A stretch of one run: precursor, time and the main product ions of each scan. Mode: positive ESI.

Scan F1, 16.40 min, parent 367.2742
81.0697/79%
95.0849/100%
107.0842/59%
109.0995/93%
121.1015/60%
123.1141/59%
135.1170/69%
145.0997/46%
149.1326/44%
271.2402/50%

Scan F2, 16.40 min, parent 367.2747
81.0694/68%
83.0847/49%
93.0685/35%
95.0859/100%
107.0855/69%
109.1005/76%
121.0996/62%
123.1169/54%
135.1171/41%
149.1330/32%

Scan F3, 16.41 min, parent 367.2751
81.0695/83%
93.0702/54%
95.0860/100%
107.0853/52%
109.1008/99%
121.1008/66%
123.1173/75%
135.1160/79%
147.1185/47%
149.1324/66%

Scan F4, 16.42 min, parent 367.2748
81.0688/77%
93.0685/44%
95.0863/84%
107.0859/70%
109.1007/100%
121.1010/73%
123.1168/74%
133.1012/48%
135.1152/61%
149.1320/40%

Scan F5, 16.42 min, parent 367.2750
81.0692/84%
93.0696/37%
95.0852/100%
107.0857/50%
109.1008/69%
121.1007/63%
123.1168/55%
135.1160/45%
149.1324/40%
271.2411/33%

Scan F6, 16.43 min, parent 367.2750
81.0702/69%
83.0852/35%
95.0859/100%
107.0853/52%
109.1011/82%
121.1016/49%
123.1164/61%
135.1165/50%
147.1164/33%
149.1318/45%

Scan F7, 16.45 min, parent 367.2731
81.0702/64%
93.0703/35%
95.0853/100%
107.0847/43%
109.1011/83%
121.1005/63%
123.1168/52%
133.1008/38%
135.1160/43%
149.1317/41%

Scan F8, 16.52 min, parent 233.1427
81.0694/10%
95.0126/100%
105.0706/5%
109.0645/15%
119.0910/5%
131.0849/4%
145.0999/6%
155.0820/4%
157.0974/6%
177.0918/27%

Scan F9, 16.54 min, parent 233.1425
81.0717/7%
91.0524/5%
95.0126/100%
96.0155/6%
97.0280/4%
105.0711/6%
109.0649/21%
145.0990/5%
173.1069/5%
177.0893/25%

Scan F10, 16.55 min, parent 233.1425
79.0541/4%
81.0686/12%
91.0540/5%
95.0123/100%
96.0160/5%
105.0704/4%
109.0647/20%
131.0847/6%
145.1014/8%
177.0916/26%

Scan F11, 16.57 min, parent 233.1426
81.0700/13%
91.0537/5%
93.0697/5%
95.0126/100%
95.0471/6%
109.0651/23%
131.0865/7%
145.1004/7%
157.1011/5%
177.0901/21%

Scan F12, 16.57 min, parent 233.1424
79.0538/4%
81.0698/13%
91.0534/4%
95.0126/100%
96.0166/4%
105.0690/5%
109.0649/23%
131.0841/6%
145.1004/7%
177.0903/26%

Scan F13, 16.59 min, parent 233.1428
81.0702/11%
93.0697/5%
95.0129/100%
96.0166/6%
105.0708/6%
107.0850/5%
109.0651/25%
131.0862/5%
145.1010/8%
177.0912/23%

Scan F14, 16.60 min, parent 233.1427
81.0698/12%
91.0541/4%
95.0126/100%
96.0175/5%
97.0293/4%
105.0702/5%
109.0641/25%
131.0850/7%
145.1004/6%
177.0903/25%

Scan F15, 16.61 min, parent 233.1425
79.0537/5%
81.0332/4%
81.0700/11%
95.0126/100%
96.0164/5%
105.0697/5%
109.0655/20%
131.0853/6%
145.1017/6%
177.0906/24%

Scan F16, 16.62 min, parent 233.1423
79.0544/5%
81.0705/11%
91.0546/5%
95.0126/100%
96.0155/6%
105.0679/6%
109.0652/20%
131.0856/6%
145.1018/7%
177.0912/24%

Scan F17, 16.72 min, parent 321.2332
81.0689/100%
93.0704/76%
95.0853/92%
105.0704/54%
107.0849/99%
109.1012/74%
121.1008/64%
133.1018/56%
135.1138/58%
161.1319/71%

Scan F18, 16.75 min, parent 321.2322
81.0705/89%
93.0699/60%
95.0854/100%
105.0699/47%
107.0851/62%
109.1008/66%
121.1012/55%
145.1007/45%
161.1330/52%
201.1628/57%

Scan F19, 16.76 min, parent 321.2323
81.0696/100%
93.0698/66%
95.0861/83%
105.0695/58%
107.0846/75%
109.1001/65%
121.1005/72%
133.1010/54%
135.1163/61%
201.1638/59%

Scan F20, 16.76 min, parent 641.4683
179.1386/4%
201.1649/6%
267.2140/8%
268.2118/4%
285.2172/30%
303.2318/100%
304.2329/21%
305.2431/6%
321.2418/36%
322.2466/5%

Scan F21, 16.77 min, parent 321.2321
81.0695/100%
93.0701/62%
95.0853/90%
107.0849/70%
109.1007/59%
121.1006/61%
133.0995/50%
145.1007/47%
161.1323/50%
201.1635/67%

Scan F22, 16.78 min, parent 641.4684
123.1154/4%
163.1150/3%
201.1621/8%
267.2104/8%
285.2180/29%
286.2288/5%
303.2314/100%
304.2356/21%
321.2409/35%
322.2450/13%

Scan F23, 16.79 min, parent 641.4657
175.1438/5%
179.1389/6%
201.1645/10%
267.2129/10%
285.2225/29%
286.2228/6%
303.2314/100%
304.2314/21%
321.2430/39%
322.2437/8%

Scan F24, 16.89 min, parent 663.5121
289.2507/44%
303.2306/12%
307.2659/23%
321.2422/30%
339.2531/100%
340.2566/24%
627.4987/81%
628.5005/35%
645.5128/28%
646.5166/18%

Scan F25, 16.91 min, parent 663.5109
109.1016/14%
289.2511/27%
307.2626/16%
321.2409/25%
339.2510/100%
340.2593/22%
627.4965/71%
628.5066/39%
645.5048/41%
646.5089/25%

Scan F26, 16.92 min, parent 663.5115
109.1021/13%
289.2514/29%
307.2608/21%
321.2420/19%
339.2529/100%
340.2571/24%
627.4973/83%
628.5018/36%
645.5061/38%
646.5114/20%

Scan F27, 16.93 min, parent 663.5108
289.2526/29%
303.2291/13%
307.2616/23%
321.2391/21%
339.2527/100%
340.2549/20%
627.4966/96%
628.4986/41%
645.5038/36%
646.5096/22%

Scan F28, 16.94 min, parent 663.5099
289.2527/34%
303.2354/12%
307.2590/26%
321.2425/22%
339.2527/100%
340.2551/27%
627.4960/92%
628.4998/40%
645.5052/48%
646.5107/17%

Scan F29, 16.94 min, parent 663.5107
109.0998/14%
289.2504/35%
307.2603/17%
321.2412/17%
339.2520/100%
340.2530/23%
627.4936/83%
628.4994/45%
645.5057/45%
646.5130/23%

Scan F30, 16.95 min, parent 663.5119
289.2536/30%
303.2343/14%
307.2628/21%
321.2399/16%
339.2506/100%
340.2539/18%
627.4999/72%
628.5018/33%
645.5042/33%
646.5139/17%

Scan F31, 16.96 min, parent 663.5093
289.2515/39%
303.2330/18%
307.2634/22%
321.2419/22%
339.2526/100%
340.2567/23%
627.4963/90%
628.5032/44%
645.5057/41%
646.5151/18%

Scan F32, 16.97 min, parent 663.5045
289.2528/25%
303.2300/11%
307.2636/19%
321.2415/18%
339.2520/100%
340.2574/25%
627.4955/73%
628.5024/29%
645.5071/32%
646.5096/18%

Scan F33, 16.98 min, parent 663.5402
289.2531/37%
303.2282/17%
307.2639/26%
321.2392/20%
339.2533/100%
340.2565/29%
627.4926/89%
628.4963/41%
645.5046/38%
646.5158/19%

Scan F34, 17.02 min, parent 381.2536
95.0857/42%
133.1013/37%
147.1176/53%
161.1302/37%
173.1314/41%
175.1463/100%
211.1476/57%
253.1933/40%
289.2169/44%
299.2003/45%

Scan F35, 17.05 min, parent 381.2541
107.0864/36%
119.0855/38%
133.1012/49%
147.1162/61%
175.1484/100%
197.1319/44%
211.1473/55%
253.1952/53%
271.2047/51%
299.2013/65%

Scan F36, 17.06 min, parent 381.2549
119.0859/42%
133.1012/56%
147.1158/74%
175.1482/100%
197.1328/37%
211.1481/57%
253.1943/70%
271.2060/46%
289.2155/38%
299.1993/85%

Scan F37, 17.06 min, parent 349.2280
95.0851/32%
107.0868/28%
109.1027/32%
119.0860/50%
133.1013/51%
135.1161/27%
147.1183/47%
161.1323/32%
175.1492/100%
299.2049/28%

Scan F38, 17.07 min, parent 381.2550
119.0856/43%
121.1012/35%
133.1010/52%
147.1170/68%
175.1480/100%
197.1330/41%
211.1480/60%
253.1948/61%
271.2049/52%
299.2007/74%

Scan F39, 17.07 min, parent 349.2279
105.0713/36%
107.0860/34%
119.0856/56%
121.1018/26%
133.1002/48%
135.1163/28%
147.1172/30%
175.1468/100%
253.1949/28%
299.2051/25%

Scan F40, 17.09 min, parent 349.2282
95.0860/25%
105.0686/23%
107.0846/33%
119.0847/53%
121.0999/23%
133.1003/47%
135.1167/22%
147.1158/45%
161.1318/27%
175.1481/100%

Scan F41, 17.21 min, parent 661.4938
301.2149/19%
305.2504/19%
307.2599/17%
321.2353/18%
339.2480/17%
625.4877/26%
626.4768/18%
643.4868/100%
644.4952/41%
645.4908/17%

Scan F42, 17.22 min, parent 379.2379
119.0858/40%
133.1011/50%
147.1167/53%
161.1309/41%
175.1478/100%
197.1323/43%
211.1458/57%
253.1946/60%
271.2026/62%
299.1979/68%

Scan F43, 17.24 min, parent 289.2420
81.0697/81%
93.0703/58%
95.0847/100%
107.0851/53%
109.1010/76%
121.1006/49%
133.0999/41%
135.1184/68%
149.1322/58%
161.1318/46%

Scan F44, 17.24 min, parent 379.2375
107.0846/45%
121.0991/46%
133.1021/67%
147.1167/74%
161.1322/45%
175.1462/100%
197.1327/48%
253.1950/70%
271.2053/65%
299.2006/79%

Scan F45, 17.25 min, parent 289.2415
81.0694/100%
93.0700/71%
95.0854/98%
107.0864/79%
109.1010/92%
121.1012/57%
123.1174/60%
133.1013/49%
135.1170/74%
149.1323/81%

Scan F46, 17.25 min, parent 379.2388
121.0994/37%
133.1010/59%
147.1172/60%
161.1284/38%
175.1476/100%
197.1351/41%
211.1499/45%
253.1931/54%
271.2082/51%
299.2019/61%

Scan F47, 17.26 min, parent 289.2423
81.0693/100%
93.0693/70%
95.0856/97%
107.0850/63%
109.1012/63%
121.1011/72%
123.1165/55%
135.1168/82%
147.1171/47%
149.1327/62%

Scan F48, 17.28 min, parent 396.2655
123.1205/23%
133.1034/21%
241.1946/22%
269.1901/38%
287.1936/21%
297.1788/33%
301.2155/27%
315.1961/100%
317.2065/25%
347.2193/31%

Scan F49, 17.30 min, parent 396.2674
241.1927/26%
269.1907/25%
271.2050/24%
287.2003/21%
297.1921/24%
315.1929/100%
316.1951/23%
329.2109/20%
331.2192/18%
347.2156/39%

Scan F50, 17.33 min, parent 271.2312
81.0700/76%
93.0711/51%
95.0849/100%
107.0856/65%
109.1005/74%
121.0995/51%
135.1176/52%
147.1151/73%
161.1312/51%
175.1481/50%

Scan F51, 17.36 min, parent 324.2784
81.0697/100%
93.0698/52%
95.0852/83%
107.0871/40%
109.1008/61%
121.1006/47%
133.1003/48%
135.1169/43%
149.1311/57%
161.1313/36%

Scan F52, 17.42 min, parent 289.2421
81.0697/90%
93.0704/55%
95.0852/100%
107.0856/71%
109.1015/75%
121.1009/60%
123.1167/51%
135.1169/72%
147.1165/39%
149.1319/62%

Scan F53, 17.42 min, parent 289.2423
81.0699/98%
93.0696/57%
95.0856/100%
107.0850/71%
109.1009/72%
121.1011/59%
123.1171/48%
135.1169/75%
147.1177/41%
149.1324/60%

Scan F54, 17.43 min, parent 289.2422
81.0695/88%
93.0698/56%
95.0855/100%
107.0849/65%
109.1009/65%
121.1009/60%
123.1162/41%
135.1171/67%
147.1157/40%
149.1322/57%

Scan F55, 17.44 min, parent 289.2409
81.0697/94%
93.0697/65%
95.0853/100%
107.0856/71%
109.1017/69%
121.1012/57%
123.1171/48%
135.1165/63%
147.1168/41%
149.1327/60%

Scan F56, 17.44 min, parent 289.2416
81.0696/88%
93.0703/50%
95.0853/100%
107.0858/65%
109.1007/69%
121.1010/54%
123.1173/43%
133.1002/40%
135.1166/71%
149.1322/55%

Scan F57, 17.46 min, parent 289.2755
81.0696/85%
93.0697/52%
95.0853/100%
107.0856/60%
109.1014/65%
121.1009/57%
123.1166/41%
133.1003/39%
135.1160/67%
149.1320/57%

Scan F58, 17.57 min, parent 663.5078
289.2508/28%
303.2252/20%
305.2462/12%
321.2432/33%
339.2490/100%
340.2620/24%
627.4968/44%
628.5077/12%
645.5054/14%
645.5892/12%

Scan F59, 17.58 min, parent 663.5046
271.2415/7%
289.2542/20%
303.2305/13%
305.2487/13%
321.2402/12%
339.2512/100%
340.2592/27%
627.4965/28%
628.4944/20%
645.4841/9%

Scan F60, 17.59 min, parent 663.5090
271.2360/9%
289.2518/14%
303.2314/24%
307.2632/9%
321.2405/22%
339.2538/100%
340.2556/31%
627.4971/41%
628.5070/16%
645.4999/9%

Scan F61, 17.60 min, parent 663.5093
149.1300/7%
271.2434/8%
289.2479/20%
303.2350/9%
321.2494/14%
339.2529/100%
340.2593/15%
627.5000/43%
628.5061/19%
645.5113/8%

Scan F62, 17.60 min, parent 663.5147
285.2144/8%
289.2506/24%
303.2312/10%
307.2648/8%
321.2470/9%
339.2518/100%
340.2528/20%
627.4983/40%
628.5082/16%
645.5018/11%

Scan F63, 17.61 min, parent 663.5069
109.1010/11%
271.2341/6%
289.2545/12%
303.2287/15%
321.2367/16%
339.2526/100%
340.2611/22%
627.4989/31%
628.4960/19%
645.4866/7%

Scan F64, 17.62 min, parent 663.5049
271.2418/12%
289.2506/34%
290.2447/9%
303.2338/11%
305.2446/14%
321.2382/21%
339.2558/100%
340.2565/30%
627.4997/38%
628.4989/24%

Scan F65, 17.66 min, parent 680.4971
139.1080/8%
159.1145/8%
303.2278/12%
305.2603/8%
307.2304/11%
325.2771/9%
326.2354/7%
339.2499/100%
340.2534/17%
678.4637/7%

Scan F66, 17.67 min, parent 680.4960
79.9070/7%
139.1220/9%
151.1110/6%
303.2444/7%
304.2444/7%
307.2270/28%
308.2291/7%
322.2485/7%
339.2540/100%
340.2564/25%

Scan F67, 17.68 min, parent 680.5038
288.2324/5%
303.2431/5%
307.2251/13%
308.2273/5%
321.2415/10%
321.3210/6%
323.2589/7%
325.2255/8%
339.2531/100%
340.2524/17%

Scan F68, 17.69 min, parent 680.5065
138.0925/7%
272.2236/8%
290.2709/7%
303.2289/10%
307.2322/22%
308.2204/6%
321.2434/8%
326.2348/7%
339.2515/100%
340.2525/33%

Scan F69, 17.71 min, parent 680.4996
109.0700/7%
307.2263/24%
319.2332/8%
321.2418/9%
325.2247/7%
325.2677/8%
337.2343/7%
339.2529/100%
340.2556/34%
341.2697/9%

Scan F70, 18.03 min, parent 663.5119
271.2452/21%
289.2560/21%
303.2308/81%
307.2656/32%
319.2248/23%
321.2345/37%
339.2528/67%
609.4907/28%
627.4958/100%
628.5018/58%

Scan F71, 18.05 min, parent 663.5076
289.2505/28%
303.2286/46%
307.2625/18%
321.2414/17%
325.2757/18%
339.2560/51%
340.2511/23%
609.4771/17%
627.5015/100%
628.5030/39%

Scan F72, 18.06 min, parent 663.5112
149.1299/17%
273.2598/20%
289.2489/25%
301.2174/16%
303.2323/37%
319.2226/23%
339.2496/68%
627.4980/100%
628.4993/38%
645.5093/21%

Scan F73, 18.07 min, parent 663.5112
273.2589/37%
289.2517/24%
303.2306/46%
319.2273/39%
337.2362/21%
339.2482/70%
340.2504/22%
627.4958/100%
628.4978/56%
645.5135/21%

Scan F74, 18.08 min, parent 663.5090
273.2589/36%
301.2152/27%
303.2329/45%
319.2235/31%
321.2409/25%
337.2362/21%
339.2509/100%
355.2448/22%
627.4963/99%
628.4994/56%

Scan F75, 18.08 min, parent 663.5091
273.2557/44%
289.2498/28%
301.2126/29%
303.2302/37%
319.2231/39%
337.2359/27%
339.2547/73%
355.2536/28%
627.4961/100%
628.4999/51%

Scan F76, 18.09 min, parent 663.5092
123.1187/22%
149.1328/27%
273.2599/44%
289.2544/24%
303.2306/29%
319.2233/37%
339.2531/63%
355.2433/29%
627.4973/100%
628.5029/32%

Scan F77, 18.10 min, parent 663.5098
163.1526/20%
273.2541/42%
301.2163/29%
303.2309/27%
319.2283/37%
337.2344/34%
339.2504/68%
355.2469/24%
627.4970/100%
628.5018/46%

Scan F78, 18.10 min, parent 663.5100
163.1431/34%
273.2567/67%
301.2144/40%
303.2299/34%
319.2238/59%
337.2370/52%
339.2522/63%
355.2444/47%
627.4922/100%
628.4999/43%

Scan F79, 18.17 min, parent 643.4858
109.1026/17%
135.1181/10%
149.1326/18%
161.1294/11%
221.1556/11%
303.2298/100%
304.2305/16%
305.2470/24%
319.2224/11%
321.2417/20%

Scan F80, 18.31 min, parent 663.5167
137.1384/5%
303.2319/14%
305.2481/4%
307.2625/11%
321.2397/17%
325.2668/5%
339.2537/100%
340.2561/27%
341.2593/4%
628.4820/5%

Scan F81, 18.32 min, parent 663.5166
271.2336/5%
289.2516/6%
303.2279/20%
305.2513/5%
307.2614/15%
321.2388/12%
325.2715/16%
339.2522/100%
340.2521/25%
627.4984/16%

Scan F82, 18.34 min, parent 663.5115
95.0869/6%
303.2282/21%
307.2615/32%
308.2659/9%
321.2431/17%
322.2411/7%
325.2768/16%
339.2502/100%
340.2562/20%
627.4951/8%

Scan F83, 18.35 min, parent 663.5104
289.2540/12%
303.2354/25%
305.2445/11%
307.2599/41%
321.2456/23%
325.2691/24%
339.2520/100%
340.2538/33%
627.5023/19%
628.5087/11%

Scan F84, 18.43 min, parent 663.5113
109.0999/11%
289.2501/17%
303.2281/17%
307.2661/14%
321.2431/15%
325.2753/8%
339.2513/100%
340.2546/15%
627.5030/21%
628.5025/17%

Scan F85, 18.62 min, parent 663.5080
269.2443/6%
287.2372/6%
303.2359/6%
305.2400/6%
307.2672/8%
321.2415/20%
323.2547/7%
325.2777/11%
339.2519/100%
340.2537/34%

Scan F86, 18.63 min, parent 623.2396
135.0780/9%
139.1214/7%
165.1257/9%
321.2433/11%
332.1660/7%
339.2703/9%
545.2167/8%
605.2346/28%
606.2371/15%
623.2457/100%

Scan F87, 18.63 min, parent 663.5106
289.2442/6%
303.2336/12%
304.2287/5%
305.2469/8%
321.2424/20%
324.2523/6%
325.2687/10%
326.2675/4%
339.2545/100%
340.2542/35%

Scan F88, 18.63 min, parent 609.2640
81.0682/6%
93.0727/7%
109.1021/11%
132.0814/6%
202.0703/7%
307.2637/12%
315.1793/6%
323.3076/8%
325.2731/10%
609.2668/100%

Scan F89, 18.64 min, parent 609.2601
249.1448/36%
251.1485/42%
255.0248/39%
271.2897/40%
307.2641/100%
325.2791/29%
564.2407/34%

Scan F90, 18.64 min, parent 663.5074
109.1012/5%
121.0993/5%
303.2339/12%
305.2442/4%
321.2388/8%
325.2702/10%
339.2537/100%
340.2531/20%
567.4451/6%
568.4474/5%

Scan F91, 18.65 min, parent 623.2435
177.1670/10%
203.1354/7%
339.2440/7%
340.2537/8%
528.2551/7%
545.2059/7%
573.2178/8%
605.2413/38%
606.2344/27%
623.2463/100%

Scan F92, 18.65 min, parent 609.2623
111.1133/4%
124.1285/4%
206.0581/4%
225.1424/6%
305.2366/5%
307.2561/12%
309.2530/4%
325.2805/4%
574.4774/5%
609.2643/100%

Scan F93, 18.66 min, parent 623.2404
122.1188/7%
317.2054/8%
325.2714/10%
339.2491/8%
545.2502/7%
546.2068/7%
605.2344/48%
606.2382/19%
606.3033/13%
623.2488/100%

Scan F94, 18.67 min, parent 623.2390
123.1030/6%
185.1247/5%
219.1379/5%
265.1369/5%
271.2325/5%
288.2313/5%
605.2379/30%
606.2360/15%
617.2291/5%
623.2463/100%

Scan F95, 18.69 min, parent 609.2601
109.1050/6%
175.1512/5%
255.1698/5%
303.2712/5%
307.2531/5%
323.2204/5%
325.2720/13%
575.5259/5%
593.4988/5%
609.2688/100%

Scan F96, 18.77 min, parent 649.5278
109.0998/5%
233.1763/4%
269.2754/4%
289.2449/8%
291.2459/4%
306.2375/5%
307.2576/13%
325.2730/100%
326.2721/26%
327.2672/7%

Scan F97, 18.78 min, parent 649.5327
161.1594/4%
211.1706/7%
287.2482/4%
289.2492/5%
293.1605/4%
307.2552/14%
308.2622/4%
325.2710/100%
326.2844/21%
327.2774/7%

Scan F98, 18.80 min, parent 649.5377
121.1084/5%
177.2045/4%
269.2272/5%
289.2530/6%
305.2374/5%
307.2590/24%
308.2636/5%
325.2719/100%
326.2817/21%
327.2892/6%

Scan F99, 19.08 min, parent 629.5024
95.0862/36%
107.0849/29%
109.1011/57%
135.1141/42%
149.1304/54%
163.1476/32%
271.2443/37%
289.2521/100%
307.2601/37%
593.4929/25%

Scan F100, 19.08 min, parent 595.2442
109.1029/100%
123.1137/70%
150.1424/49%
163.1496/84%
207.2336/56%
269.2236/51%
535.2376/51%
535.2946/54%
577.4722/55%
578.4905/53%

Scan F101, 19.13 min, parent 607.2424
123.1130/6%
125.1417/6%
149.1299/5%
183.1345/5%
289.2414/5%
305.2390/8%
477.3209/5%
547.2278/6%
579.2480/7%
607.2483/100%

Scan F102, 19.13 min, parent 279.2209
67.0541/78%
69.0710/11%
79.0514/8%
81.0696/100%
82.0726/19%
95.0856/91%
107.0826/13%
109.1033/49%
110.1041/12%
123.1155/18%

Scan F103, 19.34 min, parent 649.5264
159.1127/5%
289.2547/6%
290.2551/6%
305.2468/8%
307.2609/19%
308.2921/5%
309.2754/7%
323.2555/5%
325.2721/100%
326.2764/25%

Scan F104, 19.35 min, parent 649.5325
149.1263/4%
271.1733/4%
272.2463/6%
289.2519/9%
305.2332/8%
307.2657/16%
323.2522/5%
325.2747/100%
326.2774/26%
327.2673/4%

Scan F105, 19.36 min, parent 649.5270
109.1014/5%
113.0928/8%
213.1050/5%
289.2679/7%
305.2393/10%
307.2610/20%
323.2685/4%
325.2755/100%
326.2756/20%
327.2805/4%

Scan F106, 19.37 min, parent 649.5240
83.0961/4%
111.0762/4%
149.1338/4%
289.2472/10%
307.2663/11%
308.2583/4%
323.2648/8%
325.2719/100%
326.2762/25%
606.0614/4%

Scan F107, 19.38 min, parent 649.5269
149.1314/5%
305.2340/11%
307.2593/8%
308.2749/5%
323.2703/4%
325.2711/100%
326.2791/20%
327.2824/4%
340.2943/4%
593.4637/4%

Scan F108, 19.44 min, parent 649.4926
139.1108/5%
169.1179/5%
259.1986/5%
273.1662/5%
289.2203/7%
307.2306/19%
308.2354/6%
325.2715/100%
326.2729/22%
327.2809/6%

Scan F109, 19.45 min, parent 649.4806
139.1121/6%
167.1108/9%
259.1994/7%
273.1819/7%
304.2497/7%
307.2284/36%
325.2708/100%
326.2729/31%
337.2220/9%
339.2302/7%

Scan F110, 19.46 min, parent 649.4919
121.1039/7%
123.1153/7%
139.1114/14%
161.1286/6%
169.1225/7%
307.2298/26%
307.2918/7%
308.2317/6%
325.2733/100%
326.2701/21%

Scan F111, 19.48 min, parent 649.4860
123.1160/6%
127.1077/6%
139.1134/6%
167.1072/6%
289.2474/9%
307.2261/26%
308.2364/7%
325.2713/100%
326.2753/33%
327.3352/6%

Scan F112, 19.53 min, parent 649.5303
123.1181/5%
151.1516/4%
175.1451/4%
271.2305/5%
289.2650/10%
307.2613/20%
308.2640/5%
325.2729/100%
326.2770/22%
327.2859/4%

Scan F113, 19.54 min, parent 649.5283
95.0867/4%
123.1107/5%
135.1136/5%
194.1805/3%
291.1836/4%
307.2247/11%
307.2610/15%
308.2421/7%
325.2728/100%
326.2775/24%

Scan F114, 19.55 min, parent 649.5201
123.1200/4%
139.1135/4%
163.1459/3%
289.2550/7%
307.2232/9%
307.2631/14%
308.2687/4%
325.2722/100%
326.2699/33%
327.2780/6%

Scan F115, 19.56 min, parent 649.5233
123.1178/4%
169.1211/3%
251.2378/3%
289.2469/5%
305.2437/3%
307.2527/15%
308.2611/3%
325.2722/100%
326.2762/20%
327.2803/4%

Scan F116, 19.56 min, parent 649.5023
109.0972/4%
135.1145/4%
139.1180/5%
289.2544/5%
307.2602/19%
308.2302/7%
308.2607/7%
325.2739/100%
326.2772/16%
327.3212/4%

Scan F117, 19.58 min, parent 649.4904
95.0830/4%
127.1105/5%
139.1100/4%
149.1355/4%
289.2563/6%
307.2281/13%
307.2708/9%
308.2558/4%
325.2742/100%
326.2724/24%

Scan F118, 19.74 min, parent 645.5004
81.0679/18%
95.0865/18%
149.1305/31%
163.1450/24%
273.2559/24%
319.2255/29%
337.2314/16%
591.4764/100%
592.4796/37%
609.4835/18%

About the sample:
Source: Eremophila abietina
MS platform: micrOTOF-Q II
Material: leaf extract
Setting: eremean
Phylogenetic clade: h11
Project: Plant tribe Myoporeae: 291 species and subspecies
